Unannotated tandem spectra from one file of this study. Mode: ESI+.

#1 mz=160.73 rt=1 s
113.91;999, 131.98;592, 100.93;277, 115.93;252, 59.92;220, 114.90;155, 143.01;95, 132.91;86, 118.03;81, 141.90;81, 74.05;78, 144.07;47, 72.87;42, 151.75;39

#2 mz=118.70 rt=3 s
57.81;999, 58.79;796, 71.82;133, 100.87;52, 59.94;48, 99.74;24

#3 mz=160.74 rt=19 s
113.89;999, 131.89;844, 114.97;289, 100.96;287, 115.96;247, 60.00;143, 143.05;117, 132.97;83, 141.96;76, 118.32;40, 130.13;33, 137.77;33

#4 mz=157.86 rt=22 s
113.86;999, 112.90;659, 111.89;231, 73.88;184, 74.88;85, 98.72;64, 131.80;49, 130.89;28, 96.80;25, 72.72;23

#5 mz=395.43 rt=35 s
379.24;999, 238.07;330, 380.27;269, 239.05;231, 252.06;209, 253.12;133, 362.26;77, 377.29;70, 160.99;61, 240.05;53, 175.06;47, 381.28;46, 378.24;43, 232.15;41

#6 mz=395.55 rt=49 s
379.24;999, 238.02;325, 380.25;274, 239.09;220, 252.08;203, 253.10;129, 362.25;92, 377.26;72, 160.96;65, 232.16;59, 175.01;56, 378.30;46, 119.88;45, 381.26;42

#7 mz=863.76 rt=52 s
745.59;999, 744.62;277, 717.18;153, 743.76;44, 715.26;40, 701.27;26, 515.00;26

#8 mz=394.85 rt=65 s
379.22;999, 380.24;283, 238.04;260, 239.08;206, 252.13;174, 253.04;123, 362.25;95, 160.98;77, 377.15;61, 232.18;56, 174.92;45, 378.26;42, 240.01;41, 119.92;40

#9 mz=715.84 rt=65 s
319.23;999, 397.23;923, 597.33;828, 515.40;593, 401.22;586, 398.24;190, 598.39;181, 320.26;131, 516.41;131, 402.24;129, 283.09;45, 519.28;41, 484.24;28, 315.33;25

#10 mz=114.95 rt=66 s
98.82;999, 73.99;775, 58.82;225, 69.78;158, 98.17;80, 72.87;75, 87.01;27, 97.09;24, 74.81;20

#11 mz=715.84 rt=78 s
319.21;999, 397.21;979, 597.36;811, 401.19;728, 515.39;707, 598.38;254, 398.22;229, 516.39;156, 402.26;132, 320.16;108, 519.25;42, 596.83;40, 283.21;39, 383.24;34

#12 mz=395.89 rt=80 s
379.38;999, 238.11;256, 380.23;196, 239.09;181, 252.11;176, 253.10;108, 362.30;72, 377.32;56, 161.06;53, 232.22;44, 378.36;42, 175.02;41, 240.16;39, 381.23;35

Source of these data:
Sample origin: Streptomyces coelicolor
Acquired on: LTQ FT
Preparation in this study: nanoDESI-MS directly from colonies on agar; polar and non-polar extraction solvents; LTQ FT instrument.
Sample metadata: method: nanoDESI-MS non-polar; treatment: untreated control; material: colony on agar; time: day 4
Dataset: Streptomyces coelicolor vs. bacterial signaling molecules
Accession: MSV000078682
